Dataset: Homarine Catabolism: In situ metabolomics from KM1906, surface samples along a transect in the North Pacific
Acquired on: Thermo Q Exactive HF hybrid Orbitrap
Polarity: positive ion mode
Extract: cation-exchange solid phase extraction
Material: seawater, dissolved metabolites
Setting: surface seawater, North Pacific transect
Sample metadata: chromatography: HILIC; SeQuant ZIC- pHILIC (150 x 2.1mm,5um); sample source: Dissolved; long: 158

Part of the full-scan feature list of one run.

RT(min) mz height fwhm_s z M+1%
21.54 97.051 3.1e4 10 - -
21.54 106.066 2.3e4 8 - -
21.54 135.067 2.2e4 9 - -
21.54 234.116 1.9e4 28 - -
21.54 172.133 1.5e4 26 - -
21.55 338.870 2.0e4 137 - -
21.55 334.090 1.8e4 36 - -
21.55 126.078 1.8e4 5 - -
21.55 335.979 1.7e4 40 - -
21.55 84.081 1.6e4 20 - -
21.57 227.277 2.1e4 30 - -
21.57 185.154 1.9e4 70 - -
21.57 124.040 1.8e4 23 - -
21.58 170.027 9.2e4 378 - -
21.58 111.067 7.0e4 280 - -
21.58 333.056 2.4e4 19 - -
21.58 109.076 2.1e4 38 - -
21.58 105.070 1.7e4 16 - -
21.60 250.051 3.8e4 131 - -
21.60 105.043 3.4e4 46 - -
21.60 536.864 2.6e4 12 - -
21.60 171.102 2.6e4 173 - -
21.60 127.087 2.2e4 39 - -
21.60 316.188 2.1e4 44 - -
21.60 218.895 2.1e4 59 - -
21.60 179.011 1.8e4 37 - -
21.60 170.154 1.8e4 35 - -
21.61 156.102 1.6e4 44 - -
21.64 109.065 2.0e4 49 - -
21.64 237.076 1.5e4 8 - -
21.64 120.072 1.5e4 23 - -
21.66 124.041 2.1e4 34 - -
21.66 313.996 1.7e4 27 - -
21.66 149.117 1.5e4 31 - -
21.67 197.017 2.4e4 36 - -
21.67 373.946 1.8e4 34 - -
21.67 176.962 1.7e4 6 - -
21.67 309.041 1.6e4 30 - -
21.67 252.144 1.5e4 20 - -
21.69 453.881 1.6e4 49 - -
21.69 123.081 1.6e4 9 - -
21.71 142.061 5.0e4 416 - -
21.71 149.060 4.9e4 19 - -
21.71 236.898 2.3e4 61 - -
21.71 380.859 1.9e4 21 - -
21.71 273.960 1.9e4 96 - -
21.71 227.272 1.7e4 17 - -
21.71 462.147 1.6e4 23 - -
21.72 240.918 7.7e4 132 - -
21.72 106.972 2.9e4 47 - -
21.72 128.107 2.6e4 16 - -
21.72 156.138 2.3e4 25 - -
21.72 124.097 2.3e4 51 - -
21.72 280.911 2.2e4 29 - -
21.72 166.065 2.1e4 26 - -
21.72 209.154 1.9e4 22 - -
21.72 464.883 1.6e4 22 - -
21.74 252.929 1.8e4 52 - -
21.74 198.950 1.6e4 16 - -
21.75 91.042 6.4e4 202 - -
21.75 184.920 2.3e4 19 - -
21.75 322.867 2.1e4 25 - -
21.75 211.062 1.9e4 59 - -
21.75 264.890 1.6e4 25 - -
21.77 418.894 3.7e4 34 - -
21.77 250.892 2.9e4 44 - -
21.77 239.932 1.8e4 39 - -
21.77 358.878 1.5e4 19 - -
21.77 280.162 1.5e4 12 - -
21.78 226.937 3.1e4 37 - -
21.78 340.882 3.1e4 23 - -
21.78 242.914 2.1e4 52 - -
21.78 102.055 1.7e4 22 - -
21.80 89.108 3.5e4 28 - -
21.80 180.940 2.1e4 34 - -
21.80 146.926 1.7e4 35 - -
21.81 242.907 4.1e4 20 - -
21.81 100.051 2.1e4 27 - -
21.81 157.086 1.8e4 14 - -
21.81 105.070 1.7e4 7 - -
21.83 141.051 5.3e4 20 - -
21.83 318.900 3.9e4 15 - -
21.83 167.154 2.0e4 17 - -
21.83 240.142 1.5e4 14 - -
21.84 185.117 2.5e4 106 - -
21.84 358.919 2.3e4 31 - -
21.84 120.024 2.1e4 23 - -
21.84 314.886 2.1e4 79 - -
21.84 370.982 2.0e4 92 - -
21.84 256.984 1.7e4 7 - -
21.84 179.064 1.6e4 10 - -
21.84 404.859 1.5e4 7 - -
21.86 308.886 3.9e4 31 - -
21.86 143.154 1.9e4 10 - -
21.86 232.114 1.8e4 7 - -
21.88 452.881 7.2e4 128 - -
21.88 297.960 2.8e4 92 - -
21.88 420.332 2.0e4 7 - -
21.88 233.121 1.6e4 22 - -
21.88 296.927 1.5e4 23 - -
